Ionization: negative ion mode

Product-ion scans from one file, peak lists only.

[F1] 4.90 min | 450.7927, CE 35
330.823 100
352.756 29

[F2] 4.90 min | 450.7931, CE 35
330.821 100
352.820 27

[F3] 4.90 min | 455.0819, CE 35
357.010 100
358.042 12

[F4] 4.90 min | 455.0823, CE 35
357.035 100
358.067 12

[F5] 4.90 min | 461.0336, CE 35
216.909 16
230.012 100
231.016 9
232.874 45
270.828 5
270.921 5
309.970 7
310.938 8
312.831 57
332.921 18
341.085 14
361.045 11
362.813 8
363.881 18
363.912 37
364.116 6
373.048 10
381.899 13
381.922 26
415.013 9
416.858 5
417.103 6
417.859 8
418.109 5
442.021 7
442.896 8
443.177 14
444.083 9

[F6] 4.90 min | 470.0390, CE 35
176.926 5
372.069 100
372.792 9
373.073 9
428.025 10

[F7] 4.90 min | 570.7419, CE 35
472.748 100

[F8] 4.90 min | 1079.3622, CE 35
981.383 100
982.387 29

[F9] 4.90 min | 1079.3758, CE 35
981.290 100
982.275 37

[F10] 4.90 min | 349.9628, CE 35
230.012 100
231.016 8

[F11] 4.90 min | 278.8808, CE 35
232.828 100
232.833 25

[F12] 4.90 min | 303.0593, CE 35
206.065 11
223.094 7
230.035 21
242.036 4
268.017 5
286.030 100
287.033 8

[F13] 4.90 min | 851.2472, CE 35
388.095 5
462.148 75
463.151 9
560.123 18
753.268 100
754.271 21

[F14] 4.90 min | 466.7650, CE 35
368.729 100

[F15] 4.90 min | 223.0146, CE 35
193.000 100

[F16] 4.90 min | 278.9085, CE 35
232.840 100

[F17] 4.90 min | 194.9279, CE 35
96.912 100

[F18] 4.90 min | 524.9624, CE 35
230.012 100
231.016 6
445.728 5
463.737 16

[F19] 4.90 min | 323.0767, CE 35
195.085 100
196.089 8
232.897 18
233.035 71
234.039 5
242.874 12
243.111 6

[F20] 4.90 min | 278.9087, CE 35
232.798 100

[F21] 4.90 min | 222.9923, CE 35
192.981 100

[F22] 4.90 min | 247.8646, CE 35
168.835 100

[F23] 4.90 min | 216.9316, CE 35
96.933 100

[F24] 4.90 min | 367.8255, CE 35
270.792 100
287.804 84

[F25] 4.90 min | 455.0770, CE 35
357.099 100
358.102 11

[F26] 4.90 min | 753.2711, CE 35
462.147 100
463.151 10
709.274 6

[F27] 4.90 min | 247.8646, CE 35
167.924 4
167.968 5
168.838 100

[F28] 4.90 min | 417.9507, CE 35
175.024 12
193.035 7
230.013 17
232.874 7
236.999 21
241.072 6
241.108 7
243.124 9
254.856 18
267.991 8
268.833 48
269.975 26
270.828 25
311.940 6
320.062 10
330.911 7
338.816 7
349.802 8
349.938 7
349.962 10
350.055 10
355.061 9
356.046 8
371.944 100
372.948 8
373.985 24
399.152 7
400.099 26

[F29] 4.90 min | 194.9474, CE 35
115.114 10
149.988 10
150.036 61
150.058 100
151.032 12
151.042 27
176.899 24
176.957 75
180.029 22

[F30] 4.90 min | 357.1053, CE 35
180.989 100

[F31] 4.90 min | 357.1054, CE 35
181.012 100

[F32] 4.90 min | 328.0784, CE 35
133.983 100

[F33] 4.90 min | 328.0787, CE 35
134.065 100

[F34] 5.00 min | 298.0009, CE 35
96.958 7
167.017 9
205.893 12
205.905 6
230.007 79
230.021 10
231.010 7
231.025 5
232.972 5
251.988 100
252.991 7
253.912 9
253.929 6
281.106 16
281.126 9

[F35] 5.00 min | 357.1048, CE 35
181.004 100

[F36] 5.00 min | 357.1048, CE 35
180.997 100

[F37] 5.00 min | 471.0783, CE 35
372.829 20
428.066 100
429.069 9

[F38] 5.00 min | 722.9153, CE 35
230.012 27
349.962 65
365.927 12
469.911 11
483.014 100
484.017 10
491.884 4
602.965 10
624.944 6
625.789 5
642.771 5

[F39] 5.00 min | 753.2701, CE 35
462.068 100
463.123 9
709.144 6

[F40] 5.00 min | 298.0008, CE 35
96.960 8
124.007 4
165.041 7
167.021 13
205.898 14
218.867 5
230.013 80
231.016 6
232.978 8
251.995 100
252.998 6
253.919 12
281.114 20

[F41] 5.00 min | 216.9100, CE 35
96.892 100

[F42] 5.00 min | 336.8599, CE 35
216.879 100

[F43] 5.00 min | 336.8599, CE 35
216.890 100

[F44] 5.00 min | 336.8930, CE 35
216.888 100

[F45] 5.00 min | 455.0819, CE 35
357.104 100
358.107 11

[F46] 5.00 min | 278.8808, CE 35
232.797 100

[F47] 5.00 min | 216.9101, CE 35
96.979 100

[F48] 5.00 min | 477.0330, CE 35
247.839 7
248.846 4
301.000 4
327.795 12
328.803 6
351.056 6
357.082 96
358.085 12
378.798 15
379.064 100
380.067 13
397.769 17

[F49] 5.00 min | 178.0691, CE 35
133.974 100

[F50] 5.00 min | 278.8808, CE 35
232.849 100

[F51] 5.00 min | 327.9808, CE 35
113.024 13
175.025 10
230.012 100
231.016 7
247.838 35
248.847 5
260.873 5
